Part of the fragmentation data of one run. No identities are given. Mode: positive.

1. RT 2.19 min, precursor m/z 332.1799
       m/z  intensità
    86.097       0.56
   130.084       0.17
   132.099       0.25
   173.090       0.59
   174.093       0.22
   183.149       0.25
   201.087       1.00
   203.104       0.21
   211.141       0.16
   217.116       0.57
   218.118       0.21
   227.202       0.16
   330.204       0.27
   332.182       0.26

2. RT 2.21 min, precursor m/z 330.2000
       m/z  intensità
    84.043       0.19
    86.097       0.36
   116.070       0.22
   132.101       0.20
   137.066       0.20
   173.095       0.18
   198.082       0.16
   201.087       0.66
   217.119       1.00
   218.119       0.35
   243.136       0.23
   285.177       0.26
   314.167       0.18
   330.198       0.46

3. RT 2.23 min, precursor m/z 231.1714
       m/z  intensità
    84.082       0.09
    86.098       0.49
    87.099       0.16
   116.071       0.64
   117.074       0.36
   118.075       0.08
   132.104       0.22
   147.119       0.07
   183.066       0.06
   185.168       0.05
   189.957       0.04
   223.103       0.05
   229.156       0.08
   231.169       1.00

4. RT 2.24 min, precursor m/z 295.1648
       m/z  intensità
    84.041       0.11
    85.066       0.11
    86.098       1.00
   122.074       0.12
   129.104       0.14
   164.095       0.19
   166.083       0.32
   180.112       0.19
   182.083       0.13
   223.003       0.11
   227.104       0.14
   276.169       0.14
   277.096       0.13
   295.168       0.59

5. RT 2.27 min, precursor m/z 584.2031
       m/z  intensità
   147.059       0.18
   179.026       0.09
   191.030       0.09
   215.094       0.12
   231.043       0.26
   253.104       0.10
   316.102       0.21
   325.097       0.90
   383.106       0.09
   393.804       0.23
   437.154       0.24
   439.086       0.13
   454.144       0.38
   584.202       1.00

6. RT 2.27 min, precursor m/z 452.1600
       m/z  intensità
   139.050       0.13
   147.111       0.23
   165.809       0.12
   189.088       0.16
   195.075       0.23
   215.139       0.14
   223.068       0.13
   233.148       0.14
   260.092       0.13
   331.143       0.16
   374.261       0.13
   435.133       0.25
   450.220       0.13
   452.162       1.00

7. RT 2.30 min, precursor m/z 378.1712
       m/z  intensità
   115.078       0.11
   129.104       0.15
   150.058       0.20
   175.070       0.11
   201.126       0.29
   229.117       1.00
   230.117       0.19
   245.131       0.12
   261.093       0.27
   265.126       0.11
   277.179       0.13
   315.156       0.13
   376.154       0.13
   378.168       0.34

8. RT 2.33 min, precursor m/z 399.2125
       m/z  intensità
    98.059       0.07
   159.038       0.07
   187.106       0.24
   212.139       0.09
   217.117       0.13
   250.141       0.06
   288.964       0.07
   297.048       0.09
   299.158       0.27
   300.145       0.06
   378.682       0.07
   391.976       0.08
   397.167       0.09
   399.212       1.00

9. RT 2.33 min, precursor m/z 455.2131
       m/z  intensità
    81.072       0.17
   116.069       0.20
   154.105       0.13
   195.077       1.00
   223.072       0.70
   224.067       0.17
   229.156       0.16
   232.145       0.21
   245.113       0.49
   303.003       0.14
   322.140       0.70
   323.139       0.16
   437.198       0.43
   455.212       0.75

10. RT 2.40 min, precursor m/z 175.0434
       m/z  intensità
    98.013       0.01
   100.028       0.01
   114.968       0.01
   120.029       0.01
   124.029       0.01
   126.045       0.03
   132.105       0.02
   133.034       0.08
   134.034       0.02
   138.085       0.02
   142.034       0.01
   146.042       0.18
   155.048       0.27
   175.044       1.00

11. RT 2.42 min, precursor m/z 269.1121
       m/z  intensità
   103.042       0.23
   126.985       0.20
   134.097       1.00
   136.070       0.34
   162.109       0.19
   178.081       0.81
   179.089       0.23
   180.096       0.23
   197.127       0.34
   205.098       0.74
   206.106       0.29
   224.137       0.31
   226.042       0.25
   269.112       0.70

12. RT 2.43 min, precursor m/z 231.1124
       m/z  intensità
   130.066       0.10
   143.072       0.09
   144.079       0.08
   146.062       0.05
   154.065       0.09
   157.089       0.09
   158.096       1.00
   159.098       0.13
   168.080       0.18
   188.071       0.28
   189.069       0.06
   214.086       0.47
   215.093       0.06
   231.111       0.86

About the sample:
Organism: Homo sapiens
Instrument: maXis impact HD
Extract: 90% ethanol-water
Method: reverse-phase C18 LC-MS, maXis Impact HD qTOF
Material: stool (fecal swab)
Title: American Gut Phase 1 - Metabolomics
Tags: human, stool, fecal, metabolome
Accession: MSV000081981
